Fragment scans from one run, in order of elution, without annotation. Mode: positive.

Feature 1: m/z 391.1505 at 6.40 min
183.1134	11
199.1473	18
243.0564	18
247.0826	9
256.1292	13
259.0705	10
279.1397	14
285.1761	12
310.0490	10
312.0829	33
315.0319	11
333.1904	10
343.0846	11
343.1593	13
350.3270	14
367.0224	14
375.2505	12
391.1526	100

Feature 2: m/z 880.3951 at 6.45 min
256.8684	12
348.9329	15
412.6622	12
462.9125	12
475.3437	12
521.2087	12
548.9468	16
558.2637	13
584.0385	14
618.2070	12
664.0419	14
719.0208	12
730.9608	15
765.0730	14
779.6769	12
820.4050	12
821.3755	23
880.3898	100

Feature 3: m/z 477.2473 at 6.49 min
177.1466	9
180.9766	6
207.1063	8
215.1781	7
219.2120	8
248.1243	6
249.1691	6
261.9105	6
266.2434	7
316.2002	6
367.2943	7
393.3270	6
397.1817	47
398.1914	12
400.9827	9
418.2565	7
437.0941	12
477.2418	100

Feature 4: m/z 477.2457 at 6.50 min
219.1163	14
225.1615	15
229.1604	14
231.1040	17
236.1702	16
255.1618	13
266.2442	22
291.0010	13
313.2805	18
320.9206	21
325.1217	16
331.2279	14
365.1931	13
397.1840	46
400.1222	14
417.3429	14
433.2425	17
477.2517	100

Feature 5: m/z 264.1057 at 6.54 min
166.9865	19
167.0461	28
167.9939	100
176.0535	45
185.1089	32
189.0564	36
204.0852	99
204.1088	21
205.0887	18
209.1032	16
215.0870	17
248.0567	32
262.1370	28

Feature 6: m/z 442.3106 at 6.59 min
171.1180	4
187.1261	5
203.1780	4
209.1019	5
212.1238	7
217.0302	4
223.1100	4
229.1956	4
237.1347	7
265.1574	100
265.2053	4
266.1602	14
267.1657	7
268.1540	4
343.2045	71
344.2076	15
362.2028	8
391.2046	4

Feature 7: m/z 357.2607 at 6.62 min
182.1206	10
191.1352	12
200.1175	10
222.1013	6
228.1057	7
237.0703	7
239.0847	6
258.9937	9
263.0048	6
274.1192	7
275.1241	6
276.0452	8
300.1591	8
301.1673	6
321.1984	7
322.1861	7
338.2046	6
357.2606	100

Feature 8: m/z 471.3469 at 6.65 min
177.1643	21
189.1589	49
201.2098	24
203.1452	30
207.1696	18
217.1660	28
229.1227	22
241.1923	31
243.1365	20
255.2134	18
273.1848	21
273.2525	19
276.2052	19
297.1550	23
381.3182	19
408.3287	17
409.3615	18
471.3516	100

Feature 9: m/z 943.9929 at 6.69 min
225.1123	8
404.9670	8
417.1927	7
442.9777	9
444.3445	7
453.3452	8
465.1927	7
471.3488	100
472.3453	37
473.3615	15
527.1617	8
527.2937	9
619.3064	7
629.2467	7
672.8924	7
891.0134	8
920.5238	8
943.9813	24

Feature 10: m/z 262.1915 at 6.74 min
178.0782	11
179.1227	11
184.1051	7
188.1043	6
191.1071	80
192.1078	13
192.1269	13
201.1121	9
205.1309	10
206.1298	37
207.1386	100
208.1409	28
208.1825	11
222.1452	7
247.1760	75
248.1734	37
250.0044	4
260.2339	13

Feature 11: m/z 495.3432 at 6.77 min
201.1273	17
216.1286	17
236.1600	16
244.1126	13
249.1014	15
252.0621	13
288.1208	14
317.2079	18
325.2255	16
343.0910	19
369.1923	14
390.0536	21
428.1861	16
479.1414	15
493.3140	49
493.3818	23
493.4157	23
495.3406	100

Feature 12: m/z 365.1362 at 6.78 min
203.1046	13
209.1140	12
213.1658	14
232.0686	12
245.1205	16
245.1603	15
255.2041	24
257.2279	17
270.1090	15
273.2313	15
274.1646	14
287.1608	12
301.2139	45
304.2441	12
330.1874	12
333.2450	12
363.1579	16
365.1374	100

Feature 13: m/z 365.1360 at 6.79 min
188.1432	11
199.1470	28
209.1237	20
243.1025	16
243.2136	14
245.1086	11
252.1239	14
255.2129	19
269.1082	15
275.1261	15
287.2671	17
301.2257	37
319.2180	14
323.0961	9
345.1910	9
348.1898	12
363.1979	10
365.1335	100

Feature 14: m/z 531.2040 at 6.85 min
218.1069	5
267.1009	6
285.0993	28
286.1018	5
303.1064	7
304.1132	4
321.1233	9
413.1492	52
414.7461	4
439.2673	5
451.2100	10
451.3295	16
452.3320	6
477.2151	11
478.2065	6
495.2270	84
496.2329	20
531.2018	100

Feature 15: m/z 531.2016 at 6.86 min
195.0052	9
267.0975	30
268.0944	9
285.0957	28
301.0883	9
303.1090	10
332.1471	10
340.3023	9
365.1425	11
385.1963	9
413.1469	20
419.1768	9
451.3286	27
452.2229	13
495.2281	63
496.2303	20
497.2459	9
531.2039	100

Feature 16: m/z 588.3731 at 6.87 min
209.1331	6
285.1044	7
301.0639	7
303.1113	11
331.1499	6
390.3174	8
436.0919	6
439.2572	8
464.9383	6
479.2613	18
495.2372	12
507.1958	6
531.2043	100
532.2133	15
533.2054	26
534.1992	6
535.1896	6
585.2565	9

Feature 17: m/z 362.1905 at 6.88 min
198.9574	2
228.1030	2
231.1030	3
232.1150	5
233.1314	3
235.0079	2
243.0965	2
244.1066	6
245.1137	4
246.1265	16
255.1089	2
256.1855	2
263.1359	2
303.0139	2
307.0185	2
315.0223	2
348.1680	2
362.1900	100

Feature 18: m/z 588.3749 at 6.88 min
211.0657	11
211.1348	11
213.9929	12
228.1763	15
250.8804	12
259.0111	15
277.1216	13
313.1229	14
341.1732	13
346.0840	20
353.6905	14
417.3267	12
478.9678	13
479.2605	14
495.2251	28
531.2040	100
532.2020	15
533.2028	47

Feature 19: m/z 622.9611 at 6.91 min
193.1210	9
224.0814	11
237.1244	10
271.2028	8
321.1877	22
321.2387	22
322.9759	100
323.9779	13
324.9735	21
325.3034	8
334.1711	10
370.8608	12
436.1483	10
475.7942	8
479.8210	8
480.3561	8
485.2569	8
621.3631	9

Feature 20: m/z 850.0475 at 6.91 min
235.2401	9
321.2138	9
321.2429	9
322.9641	8
359.2031	9
468.7075	9
507.2200	8
511.3443	8
552.1365	9
591.2266	8
593.1946	8
663.2935	9
670.2280	9
807.9967	100
809.0002	14
809.0383	11
811.0540	8
831.0151	8

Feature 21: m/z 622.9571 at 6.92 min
211.1317	13
249.0764	8
321.1831	17
321.2406	35
322.1858	8
322.9720	100
323.9789	31
324.9739	17
326.2460	10
326.9672	8
343.1989	8
362.9105	9
366.1425	8
397.1481	8
404.2059	8
477.9841	12
537.2502	7
540.2404	8

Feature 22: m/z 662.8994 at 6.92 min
175.1225	7
228.9062	9
306.0974	6
351.2596	7
355.0750	6
362.1211	6
362.9127	100
363.1459	6
363.9169	19
364.9149	50
365.1331	33
365.9110	10
380.9243	53
381.9249	8
382.9232	23
402.6881	6
644.1844	8
659.2893	6

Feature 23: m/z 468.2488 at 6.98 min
178.1511	20
199.1480	26
206.0124	17
215.1485	15
217.1633	17
219.1866	55
239.8095	20
259.2170	21
267.0858	17
273.2316	31
283.2048	18
301.1774	16
302.2628	37
311.2076	15
318.2083	21
339.1533	15
421.1418	16
468.2517	100

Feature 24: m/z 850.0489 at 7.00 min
267.0547	8
369.2411	8
381.1071	10
397.3815	8
405.0398	7
406.2670	7
495.9637	7
541.9484	9
620.7198	6
623.6639	7
658.9152	7
666.2345	7
806.3347	7
807.4489	9
808.0018	100
809.0071	26
847.5222	9
850.0366	11

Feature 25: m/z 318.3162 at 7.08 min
167.9954	13
189.0810	12
197.1328	8
199.1485	14
211.1490	17
226.2516	100
227.0521	12
227.2622	11
233.0676	10
254.2063	15
260.0207	19
271.0887	15
276.1824	15
293.1606	14
311.1289	13
316.0876	15
316.2934	15
318.3174	60

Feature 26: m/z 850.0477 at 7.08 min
241.1979	8
297.2107	7
353.2652	7
446.9359	7
455.3654	9
465.2983	9
487.2276	9
497.2878	7
589.5349	10
590.4921	7
648.1807	8
722.2475	6
782.8716	8
800.2342	7
808.0073	100
809.0059	19
847.4687	11
847.5381	7

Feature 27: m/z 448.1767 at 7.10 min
173.1265	16
179.0987	17
213.0426	19
234.1508	16
245.0877	16
250.0458	21
250.0860	14
256.0893	22
269.1112	18
282.0643	18
322.2162	18
363.0573	22
397.1879	14
400.4240	15
403.1327	17
404.1883	100
405.1933	34
448.1721	32

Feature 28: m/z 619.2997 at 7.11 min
229.0830	2
275.1534	2
281.1358	2
319.2226	2
325.2717	2
327.2925	3
337.1048	2
373.2011	3
377.1766	2
383.2231	2
399.9592	2
438.3282	2
481.3958	2
518.3283	2
539.9977	2
558.0102	2
561.3042	2
619.2988	100

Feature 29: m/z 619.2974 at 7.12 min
204.1341	4
223.1156	3
233.1566	4
233.1893	3
253.0855	3
319.2266	4
361.1687	2
374.7806	3
375.1998	3
391.3285	4
439.3376	3
469.2984	3
470.2979	3
481.4630	3
539.9979	5
564.1713	3
575.2964	3
619.2968	100

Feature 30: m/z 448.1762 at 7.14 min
191.0735	4
229.1602	4
230.0616	4
232.0457	7
239.1477	6
246.0092	4
250.0902	5
266.2171	5
295.1660	5
318.9876	4
328.0254	5
336.9553	5
377.1361	11
404.1867	100
405.1842	13
445.2509	6
446.3900	5
448.1716	12

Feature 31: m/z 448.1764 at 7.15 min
180.0707	5
185.0850	5
189.0759	4
190.0690	9
205.1333	5
212.0539	8
232.0499	6
248.1674	4
260.0220	5
331.1880	4
369.1544	5
384.0782	5
386.2107	4
393.2036	4
404.1861	100
405.1888	17
409.1927	5
448.1722	25

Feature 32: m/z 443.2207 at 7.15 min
175.0156	17
184.0459	17
210.0583	87
211.0591	21
228.0700	99
229.0714	31
231.0802	27
231.1773	14
235.2442	15
258.0518	16
258.9176	13
272.0549	15
312.1250	24
331.1310	34
357.0989	21
382.2061	100
383.2167	20
427.2149	15

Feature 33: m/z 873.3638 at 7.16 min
404.1853	56
405.1898	10
406.1805	2
448.1767	100
449.1792	23
450.1798	6

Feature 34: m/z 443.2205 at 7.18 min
175.1125	66
191.1053	32
210.0576	66
215.1792	21
228.0694	55
229.1611	36
241.1614	24
241.1949	25
259.1694	33
259.2078	20
261.1856	22
269.1884	40
272.0601	71
287.1996	94
343.2661	35
382.2006	66
409.3483	66
427.3583	100

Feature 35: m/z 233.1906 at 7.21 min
172.0894	14
181.0981	14
188.1142	26
201.1278	9
203.1459	8
213.2446	12
216.1345	17
217.1568	78
218.1605	29
219.1600	12
233.1876	100

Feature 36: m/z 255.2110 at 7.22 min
165.9778	18
166.0488	5
166.9879	11
167.9735	5
173.1336	36
174.1373	10
184.0290	4
185.1337	62
186.1358	16
199.9672	100
200.0146	3
200.1570	4
200.9687	10
201.9651	11
212.1252	4
213.0419	48
213.1617	3
214.0422	5

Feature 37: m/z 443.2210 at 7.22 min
184.0416	44
191.1053	14
198.0581	9
210.0577	47
215.1484	10
228.0711	41
243.1805	16
247.2372	13
261.1912	9
272.0593	100
273.0584	9
287.2000	15
331.1283	10
361.2286	10
371.2963	16
382.2047	71
384.2245	10
427.3541	11

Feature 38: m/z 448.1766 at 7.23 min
173.1332	10
174.1370	2
185.1322	3
232.0420	5
255.1757	2
327.2373	2
339.1708	2
404.1858	83
405.1892	14
448.1757	100

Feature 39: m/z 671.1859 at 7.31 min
184.0751	8
521.1305	12
548.1230	15
549.1263	19
551.1173	9
575.5106	12
593.1493	100
594.1604	38
595.1536	38
596.1495	22
597.1426	16
621.1577	17
623.1489	8
653.1729	29
654.1797	10
655.1705	11
656.1680	18
669.4835	8

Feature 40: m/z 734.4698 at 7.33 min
211.1337	100
212.1353	17
229.1406	35
230.1462	20
261.1711	22
285.1334	15
293.1713	11
339.1823	19
343.0564	11
357.1888	13
383.2625	10
404.1840	16
439.2663	16
448.1762	11
457.2773	53
458.2822	13
703.7953	10
732.5543	10

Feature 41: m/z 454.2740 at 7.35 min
197.0776	6
217.0559	7
227.1514	7
239.0991	6
239.1445	100
240.0809	6
240.1466	19
257.1201	6
263.1494	10
281.1508	7
315.1517	12
319.2468	7
329.1585	6
359.1810	7
360.2856	6
380.4310	6
393.2012	9
426.3144	8

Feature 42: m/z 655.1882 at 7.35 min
493.0990	8
495.1493	9
521.1245	11
523.1429	8
595.1668	100
596.1694	47
597.1639	67
598.1712	13
599.1621	21
626.1422	11
627.1526	10
627.2008	11
628.1439	10
628.2008	6
629.1648	7
640.1761	9
653.2863	7
655.1901	13

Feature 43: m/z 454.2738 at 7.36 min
197.1355	11
203.1759	7
229.1181	8
233.0927	8
237.1713	6
239.1396	100
240.1540	15
251.0912	10
281.1503	10
297.1803	11
315.0680	8
330.2838	7
339.1714	10
350.2101	7
361.2169	7
411.2617	8
416.2204	7
426.3241	12

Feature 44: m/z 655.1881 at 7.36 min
240.1449	4
495.1471	7
497.1570	5
523.1440	9
554.1608	7
595.1697	100
596.1690	40
597.1639	59
597.2336	8
598.1613	18
599.1613	15
626.1480	20
627.1951	10
628.1583	7
629.1454	6
629.1835	4
630.1525	5
653.4162	4

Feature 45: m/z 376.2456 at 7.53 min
182.1175	9
204.0990	18
208.0695	11
223.1389	8
246.1842	12
257.1598	8
261.0887	8
264.1178	36
265.1165	9
295.1888	10
309.1253	8
317.2369	21
354.2309	11
356.2180	8
359.1881	25
359.2190	11
374.1170	8
376.2429	100

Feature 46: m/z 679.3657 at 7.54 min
184.0717	5
231.1431	4
233.2306	4
240.0840	4
243.0650	3
245.1225	3
274.0788	4
283.2627	5
284.2628	3
299.2596	4
301.1400	3
302.7029	3
405.1887	3
438.3167	3
563.4844	5
619.3895	3
644.0035	3
679.3665	100

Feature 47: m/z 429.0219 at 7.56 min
167.9935	19
168.9970	4
169.9913	2
234.0393	3
262.0362	100
263.0392	16
264.0337	14

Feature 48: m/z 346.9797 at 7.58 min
179.9949	100
180.0495	8
181.0009	15
181.0687	13
181.9848	7
191.1784	7
195.0792	9
201.1289	7
205.1030	11
216.0971	10
217.0997	7
230.1111	8
231.1259	13
234.1560	8
293.1838	9
305.1917	8
330.1357	8
344.3316	16

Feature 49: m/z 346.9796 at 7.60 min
179.9949	100
181.0016	8
181.9917	19
205.1019	8
220.1158	9
237.0260	12
244.1842	8
249.1566	10
255.2361	6
263.2500	7
274.2289	7
287.1176	8
291.1255	8
309.1798	10
338.0899	10
344.3359	5

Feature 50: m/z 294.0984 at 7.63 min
167.9934	79
169.0035	16
169.9896	9
194.1202	8
195.1013	9
197.9520	12
200.1259	14
206.0525	6
208.1529	15
219.2176	12
225.1346	6
226.0244	10
232.1088	11
239.1458	15
264.0926	11
276.2281	10
280.1038	8
294.0946	100

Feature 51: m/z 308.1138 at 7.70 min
167.9960	100
168.0758	9
168.9983	8
169.9888	14
170.0262	5
185.0807	10
191.1893	11
226.8888	3
231.0826	6
237.9597	6
246.1284	13
247.1522	5
277.1235	7
282.1444	8

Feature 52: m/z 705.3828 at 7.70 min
218.1460	2
232.1013	2
243.0121	2
250.1194	2
289.1773	2
335.1837	2
387.2483	2
396.3677	2
397.2932	2
493.3837	2
520.1805	2
542.1773	2
549.5049	2
561.4868	2
626.2451	2
702.4038	2
703.4345	2
705.3835	100

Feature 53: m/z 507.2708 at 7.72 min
179.0750	4
194.1210	4
211.1529	3
217.1033	3
223.1743	4
242.1772	6
253.0674	3
259.0004	7
260.0044	3
303.0213	4
335.1966	4
357.1152	3
421.1059	4
425.9868	12
426.9803	7
427.9799	8
504.4509	4
507.2704	100

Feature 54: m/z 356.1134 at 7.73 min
175.1132	12
179.9973	13
183.1303	7
189.1263	10
206.0057	10
239.0425	8
250.2199	6
265.0529	8
266.0639	26
295.0972	9
300.0561	28
301.0573	10
302.0393	11
322.1286	37
323.1484	8
335.1886	8
354.2766	19
356.1165	100

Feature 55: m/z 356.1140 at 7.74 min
167.9958	4
175.1125	6
189.1259	15
190.1338	7
193.0684	7
207.0756	4
265.0545	5
266.0638	24
267.0708	10
297.1198	4
300.0508	41
301.0538	8
302.0493	5
308.1134	7
322.1276	23
323.1276	8
324.1319	5
356.1137	100

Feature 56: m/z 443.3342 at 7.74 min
200.0004	4
207.9885	4
209.0932	5
235.0000	4
246.0314	4
246.1259	4
278.0074	24
280.1102	4
294.2460	4
307.1516	4
307.2658	4
317.1736	7
328.1153	4
360.0859	26
361.0906	10
397.1711	5
409.1718	8
443.3352	100

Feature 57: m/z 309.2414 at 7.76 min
167.9942	100
207.1419	15
259.2147	7
277.0436	10
292.1994	5

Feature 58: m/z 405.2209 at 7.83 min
171.0939	7
185.1552	7
192.0863	6
209.0988	6
221.1312	10
231.1243	9
234.1086	6
237.1208	9
240.2708	7
249.1298	69
250.1468	6
255.1669	6
285.3585	8
297.1436	6
327.1740	100
328.1789	32
335.2018	6
347.2475	6

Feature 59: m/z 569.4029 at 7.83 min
194.0996	4
216.1338	4
236.0458	4
253.1505	5
285.0258	5
285.3065	4
287.1469	4
295.2055	4
304.0474	4
318.2076	5
368.8674	5
371.9648	5
475.3716	4
495.3586	7
497.0726	5
542.3391	4
550.3287	4
569.4023	100

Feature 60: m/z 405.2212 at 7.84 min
173.1363	7
186.8260	7
193.1044	5
207.0822	5
216.0929	6
217.1123	5
220.0857	8
249.1298	100
250.1274	34
273.1407	6
327.1734	85
328.1767	24
328.2087	6
334.2281	5
363.1970	5
368.2543	6
377.2005	7
385.2351	5

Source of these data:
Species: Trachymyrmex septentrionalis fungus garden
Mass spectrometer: maXis
This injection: material: fungus garden; extract: dichloromethane/methanol; method: C18 reversed phase, ESI, maXis Q-TOF
Study: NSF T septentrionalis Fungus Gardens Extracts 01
